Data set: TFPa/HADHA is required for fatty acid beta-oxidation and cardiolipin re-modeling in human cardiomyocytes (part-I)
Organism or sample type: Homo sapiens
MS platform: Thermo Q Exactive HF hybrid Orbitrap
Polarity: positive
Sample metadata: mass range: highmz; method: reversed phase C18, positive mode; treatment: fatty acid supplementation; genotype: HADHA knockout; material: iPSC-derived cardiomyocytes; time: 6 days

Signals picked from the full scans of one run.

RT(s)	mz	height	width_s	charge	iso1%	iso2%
410	1287.120	6.3e4	3	-	-	-
410	1262.108	1.8e5	2	-	-	-
410	1212.091	1.1e5	3	1	40	12
410	1556.204	4.3e4	3	1	98	47
410	1578.185	4.2e4	3	-	-	-
411	1263.116	1.6e5	3	-	-	-
411	1426.240	7.5e4	3	1	62	30
411	1616.334	5.7e4	2	1	115	59
411	1453.194	4.4e4	3	1	90	41
411	1447.108	4.1e4	3	-	-	-
411	1210.141	1.6e5	3	1	79	31
411	1236.158	8.3e4	3	1	20	-
411	1688.111	4.7e4	4	1	105	94
411	1579.189	4.5e4	3	-	-	-
411	1427.166	3.8e4	5	1	106	-
412	1564.208	2.5e5	3	1	99	51
412	1586.191	2.0e5	3	1	96	52
412	1608.171	1.7e5	3	1	107	55
412	1400.227	6.8e4	3	1	92	45
412	1448.112	3.9e4	3	-	-	-
412	1630.152	1.4e5	3	1	107	-
413	1262.177	3.8e4	2	1	54	-
415	1289.134	1.4e5	4	-	-	-
415	1231.717	3.7e4	9	-	-	-
415	1209.734	4.3e4	14	1	79	-
415	1290.143	1.3e5	4	1	40	13
415	1314.208	1.1e5	3	1	83	36
417	1213.768	1.4e5	15	-	-	-
417	1257.732	7.2e4	10	-	-	-
417	1288.192	4.4e4	4	1	42	-
417	1215.777	4.3e4	17	-	-	-
418	1214.772	9.2e4	12	-	-	-
418	1235.750	8.8e4	12	1	69	-
418	1258.736	5.4e4	10	1	49	-
424	1239.783	3.7e4	13	-	-	-
425	1210.182	1.8e5	4	-	-	-
425	1220.350	1.8e5	3	1	119	-
425	1262.136	7.4e4	3	1	85	40
426	1211.185	5.8e4	4	1	21	-
433	1304.498	5.9e4	3	-	-	-
434	1652.387	1.1e5	2	1	110	60
434	1245.036	4.9e4	3	2	165	-
434	1332.976	4.8e4	3	2	101	-
434	1274.016	5.0e4	3	2	161	-
434	1305.000	4.7e4	3	2	86	-
435	1484.244	5.7e4	2	1	91	50
435	1316.104	5.0e4	3	-	-	-
436	1317.106	4.7e4	3	1	51	-
440	1211.752	5.2e4	15	-	-	-
440	1233.733	4.4e4	13	1	67	-
440	1212.755	3.6e4	12	-	-	-
443	1216.070	9.6e4	3	1	88	36
445	1242.086	9.7e4	3	1	86	39
445	1237.766	3.9e4	15	-	-	-
445	1268.099	9.5e4	3	-	-	-
446	1269.104	9.1e4	3	1	44	-
448	1293.165	3.0e5	2	1	94	43
448	1267.150	5.8e4	2	1	85	-
448	1251.151	3.7e4	3	1	92	-
449	1296.249	9.8e4	3	1	82	41
449	1215.783	5.7e4	15	1	70	-
449	1482.306	4.9e4	3	1	116	59
450	1270.238	4.8e4	3	1	75	46
451	1266.205	2.5e5	4	1	87	39
452	1276.231	4.4e4	3	1	84	37
452	1294.365	1.7e5	4	1	123	-
477	1368.389	1.0e5	4	1	125	-
481	1235.367	3.9e4	4	1	103	81
489	1322.269	3.0e5	3	1	94	46
499	1442.407	7.8e4	4	1	137	-
500	1447.406	4.1e4	4	-	-	-
521	1518.426	9.3e4	4	-	-	-
521	1519.426	7.9e4	4	1	75	48
521	1516.427	5.5e4	3	1	145	-
523	1393.919	4.2e4	9	1	83	-
526	1441.914	2.2e5	4	1	91	-
526	1522.859	6.8e4	6	1	87	52
527	1443.922	1.0e5	6	-	-	-
527	1463.899	1.9e5	7	1	91	58
527	1521.855	7.6e4	6	-	-	-
527	1544.966	6.7e4	5	1	53	28
527	1565.942	6.4e4	4	1	100	48
527	1657.855	4.1e4	1	-	-	-
527	1655.848	3.6e4	1	-	-	-
527	1519.952	1.1e5	4	1	34	-
527	1464.994	9.2e4	8	-	-	-
527	1444.927	4.5e4	7	-	-	-
528	1540.933	2.2e5	5	1	49	22
528	1543.963	9.7e4	5	-	-	-
528	1597.886	9.1e4	5	1	93	-
528	1664.785	6.7e4	4	-	-	-
528	1535.845	3.7e4	4	-	-	-
529	1466.416	9.6e4	4	2	102	-
529	1724.741	4.3e4	4	1	111	75
529	1564.835	4.2e4	3	-	-	-
529	1636.813	3.9e4	3	1	62	-
529	1557.404	3.7e4	7	2	252	-
529	1493.012	4.1e5	7	1	31	-
529	1547.868	3.6e5	4	1	105	84
529	1517.022	3.0e5	8	-	-	-
